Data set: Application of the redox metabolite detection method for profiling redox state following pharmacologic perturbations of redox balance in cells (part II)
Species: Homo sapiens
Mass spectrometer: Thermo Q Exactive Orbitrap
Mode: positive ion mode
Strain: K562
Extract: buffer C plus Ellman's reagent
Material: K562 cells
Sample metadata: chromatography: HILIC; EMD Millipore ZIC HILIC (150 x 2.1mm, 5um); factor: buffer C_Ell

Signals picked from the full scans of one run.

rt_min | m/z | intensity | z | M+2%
7.47 | 206.102 | 2.1e6 | 1 | -
7.51 | 229.154 | 2.1e6 | 1 | -
7.54 | 146.081 | 1.7e6 | 1 | -
7.62 | 130.159 | 1.8e6 | - | -
7.73 | 162.112 | 1.2e8 | 1 | -
7.73 | 160.133 | 8.0e6 | 1 | 1
7.76 | 146.117 | 2.3e7 | 1 | -
7.80 | 124.087 | 2.2e6 | - | -
7.80 | 144.102 | 1.9e6 | 1 | -
7.83 | 810.132 | 1.4e6 | 1 | 11
7.87 | 175.108 | 9.6e6 | 1 | -
7.87 | 197.090 | 5.2e6 | 1 | 2
7.91 | 203.052 | 2.2e7 | 1 | 1
7.91 | 234.077 | 4.1e6 | - | -
7.91 | 198.089 | 1.7e6 | 1 | -
7.91 | 180.086 | 1.4e6 | 1 | -
7.94 | 232.042 | 1.6e6 | - | -
7.94 | 214.032 | 1.3e6 | 1 | -
7.98 | 173.092 | 1.9e6 | 1 | -
8.01 | 166.053 | 6.4e6 | 1 | 4
8.01 | 188.035 | 3.0e6 | 1 | -
8.12 | 247.078 | 1.5e6 | 1 | -
8.16 | 168.077 | 1.4e6 | 1 | -
8.23 | 205.068 | 1.7e7 | 1 | 1
8.23 | 247.057 | 1.3e6 | 1 | -
8.30 | 319.004 | 9.9e7 | 1 | 8
8.30 | 340.986 | 1.4e7 | 1 | 8
8.30 | 637.002 | 1.0e7 | 1 | 18
8.30 | 300.994 | 4.9e6 | 1 | 9
8.30 | 658.984 | 1.8e6 | 1 | 18
8.30 | 356.960 | 1.7e6 | 1 | 15
8.34 | 323.012 | 1.5e6 | - | -
8.37 | 247.139 | 8.9e6 | 1 | -
8.37 | 170.092 | 6.2e6 | - | -
8.37 | 148.097 | 1.8e6 | 1 | -
8.41 | 680.966 | 1.3e6 | 1 | 20
8.45 | 237.108 | 1.4e6 | - | -
8.48 | 183.086 | 5.8e6 | 1 | -
8.48 | 276.195 | 3.8e6 | 1 | -
8.48 | 338.341 | 1.9e6 | 1 | -
8.48 | 205.118 | 1.4e6 | 1 | -
8.48 | 165.076 | 1.3e6 | - | -
8.48 | 364.062 | 1.2e6 | 1 | -
8.48 | 401.214 | 1.2e6 | 1 | -
8.52 | 174.040 | 1.0e7 | 1 | -
8.52 | 192.050 | 8.2e6 | 1 | -
8.52 | 210.061 | 6.5e6 | 1 | -
8.52 | 149.023 | 3.6e6 | 1 | -
8.52 | 274.091 | 3.4e6 | 1 | -
8.52 | 239.138 | 2.0e6 | 1 | -
8.52 | 190.034 | 1.8e6 | - | -
8.52 | 225.071 | 1.6e6 | - | -
8.52 | 196.073 | 1.5e6 | - | -
8.52 | 146.045 | 1.3e6 | - | -
8.52 | 208.045 | 1.3e6 | - | -
8.55 | 198.097 | 6.4e7 | 1 | -
8.55 | 212.095 | 5.3e7 | 1 | 4
8.55 | 180.086 | 2.0e7 | 1 | -
8.55 | 145.049 | 6.8e6 | 1 | -
8.55 | 85.028 | 4.3e6 | - | -
8.55 | 713.066 | 3.3e6 | 1 | 82
8.55 | 127.039 | 3.3e6 | - | -
8.55 | 163.060 | 3.2e6 | - | -
8.55 | 162.076 | 3.2e6 | - | -
8.55 | 711.068 | 2.7e6 | - | -
8.55 | 226.128 | 2.6e6 | - | -
8.55 | 338.049 | 2.5e6 | - | -
8.55 | 340.046 | 2.2e6 | - | -
8.55 | 104.070 | 2.1e6 | - | -
8.55 | 97.028 | 1.7e6 | - | -
8.55 | 717.060 | 1.6e6 | - | -
8.55 | 709.071 | 1.3e6 | - | -
8.55 | 114.055 | 1.3e6 | - | -
8.55 | 204.043 | 1.2e6 | - | -
8.55 | 336.052 | 1.2e6 | - | -
8.55 | 446.053 | 1.2e6 | - | -
8.59 | 120.065 | 7.6e7 | 1 | 1
8.59 | 203.052 | 6.4e7 | 1 | 1
8.59 | 102.055 | 1.0e7 | 1 | -
8.59 | 229.118 | 6.5e6 | - | -
8.59 | 74.060 | 6.4e6 | - | -
8.59 | 232.042 | 5.3e6 | 1 | -
8.59 | 184.073 | 5.0e6 | - | -
8.59 | 383.115 | 4.9e6 | 1 | -
8.59 | 194.102 | 4.2e6 | - | -
8.59 | 132.065 | 3.1e6 | - | -
8.59 | 176.091 | 2.6e6 | 1 | -
8.59 | 244.079 | 1.8e6 | - | -
8.59 | 375.198 | 1.7e6 | 1 | -
8.59 | 263.073 | 1.5e6 | - | -
8.59 | 310.112 | 1.5e6 | - | -
8.59 | 219.133 | 1.4e6 | - | -
8.59 | 214.032 | 1.3e6 | - | -
8.62 | 110.071 | 7.6e6 | 1 | -
8.62 | 129.138 | 1.8e6 | - | -
8.62 | 234.076 | 1.6e6 | - | -
8.62 | 391.101 | 1.5e6 | - | -
8.66 | 156.077 | 1.1e8 | 1 | -
8.66 | 441.162 | 6.8e6 | 1 | -
8.66 | 165.088 | 2.9e6 | - | -
8.66 | 178.058 | 2.0e6 | - | -
8.66 | 104.107 | 1.8e6 | - | -
8.70 | 132.077 | 1.3e9 | - | -
8.70 | 258.109 | 3.4e8 | 1 | 1
8.70 | 280.091 | 1.2e7 | 1 | -
8.70 | 114.066 | 7.1e6 | - | -
8.73 | 132.071 | 8.5e6 | - | -
8.73 | 132.036 | 2.5e6 | - | -
8.73 | 258.098 | 2.0e6 | - | -
8.73 | 537.194 | 1.9e6 | - | -
8.77 | 389.179 | 2.5e7 | 1 | 2
8.77 | 515.212 | 9.4e6 | 1 | -
8.77 | 132.118 | 2.5e6 | - | -
8.77 | 115.050 | 2.4e6 | - | -
8.77 | 132.090 | 1.4e6 | - | -
8.77 | 666.130 | 1.4e6 | - | -
8.80 | 133.080 | 7.7e7 | 1 | -
8.80 | 90.055 | 4.6e7 | 1 | -
8.80 | 263.145 | 4.2e7 | 1 | -
8.80 | 133.074 | 1.7e7 | 1 | -
8.80 | 114.066 | 1.4e7 | 1 | -
8.80 | 132.081 | 1.1e7 | - | -
8.80 | 134.081 | 7.1e6 | - | -
8.80 | 132.093 | 1.8e6 | - | -
8.80 | 87.055 | 1.2e6 | - | -
8.84 | 132.067 | 5.5e7 | - | -
8.84 | 343.164 | 1.6e6 | - | -
8.88 | 132.082 | 9.2e6 | - | -
8.91 | 133.068 | 3.8e6 | 1 | -
8.91 | 86.060 | 3.5e6 | - | -
8.91 | 74.096 | 3.4e6 | - | -
8.91 | 132.116 | 2.7e6 | - | -
8.91 | 132.084 | 2.0e6 | - | -
8.95 | 129.066 | 2.5e7 | 1 | -
8.95 | 230.095 | 2.2e6 | 1 | -
8.95 | 114.055 | 1.4e6 | - | -
8.98 | 156.077 | 9.6e7 | 1 | -
8.98 | 203.052 | 1.6e7 | - | -
8.98 | 146.165 | 1.5e7 | 1 | -
8.98 | 301.126 | 7.7e6 | 1 | -
8.98 | 110.071 | 6.9e6 | 1 | -
8.98 | 355.067 | 3.8e6 | 1 | -
8.98 | 165.088 | 3.3e6 | - | -
8.98 | 297.056 | 2.4e6 | - | -
8.98 | 192.039 | 2.1e6 | - | -
8.98 | 232.042 | 1.5e6 | - | -
8.98 | 298.115 | 1.5e6 | - | -
8.98 | 180.086 | 1.4e6 | - | -
8.98 | 194.102 | 1.3e6 | - | -
9.02 | 170.057 | 8.3e7 | 1 | 1
9.02 | 339.107 | 9.2e6 | - | -
9.02 | 325.126 | 4.5e6 | 1 | -
9.02 | 348.069 | 4.2e6 | - | -
9.05 | 229.118 | 1.7e7 | 1 | -
9.05 | 398.168 | 3.5e6 | - | -
9.09 | 146.092 | 7.8e6 | - | -
9.09 | 110.027 | 5.4e6 | - | -
9.09 | 101.071 | 3.4e6 | - | -
9.09 | 74.096 | 3.3e6 | - | -
9.09 | 316.126 | 2.3e6 | - | -
9.09 | 686.096 | 1.3e6 | 1 | -
9.09 | 73.790 | 1.3e6 | - | -
9.13 | 664.115 | 3.9e7 | 1 | 5
9.13 | 332.561 | 1.1e7 | 2 | -
9.13 | 123.055 | 4.5e6 | 1 | -
9.13 | 169.058 | 3.7e6 | - | -
9.13 | 147.069 | 2.7e6 | - | -
9.13 | 130.044 | 2.2e6 | - | -
9.13 | 542.068 | 1.7e6 | 1 | -
9.13 | 130.056 | 1.3e6 | - | -
9.16 | 110.027 | 8.9e6 | 1 | 5
9.16 | 147.070 | 3.1e6 | - | -
9.16 | 130.045 | 2.5e6 | - | -
9.16 | 130.054 | 1.8e6 | - | -
9.20 | 147.076 | 5.1e8 | 1 | 1
9.20 | 130.050 | 3.8e8 | 1 | 1
9.20 | 84.044 | 2.2e7 | 1 | -
9.20 | 102.055 | 2.0e6 | - | -
9.20 | 522.120 | 1.7e6 | - | -
9.23 | 101.071 | 6.4e6 | 1 | -
9.23 | 148.073 | 3.8e6 | - | -
9.23 | 147.082 | 3.2e6 | - | -
9.23 | 130.046 | 2.7e6 | - | -
9.23 | 130.045 | 2.5e6 | - | -
9.27 | 141.018 | 2.9e6 | - | -
9.27 | 116.034 | 2.6e6 | - | -
9.27 | 127.025 | 2.4e6 | - | -
9.30 | 126.022 | 1.1e8 | 1 | 5
9.30 | 251.036 | 8.7e6 | 1 | 8
9.30 | 87.055 | 7.6e6 | 1 | -
9.30 | 501.066 | 2.0e6 | - | -
9.30 | 508.104 | 1.8e6 | - | -
9.34 | 90.055 | 2.8e7 | - | -
9.34 | 473.119 | 3.7e6 | 1 | -
9.34 | 361.182 | 2.2e6 | 1 | -
9.34 | 95.013 | 1.5e6 | - | -
9.38 | 133.061 | 1.2e8 | 1 | 1
9.38 | 156.077 | 3.0e7 | - | -
9.38 | 116.034 | 8.8e6 | 1 | -
9.38 | 141.018 | 6.8e6 | 1 | -
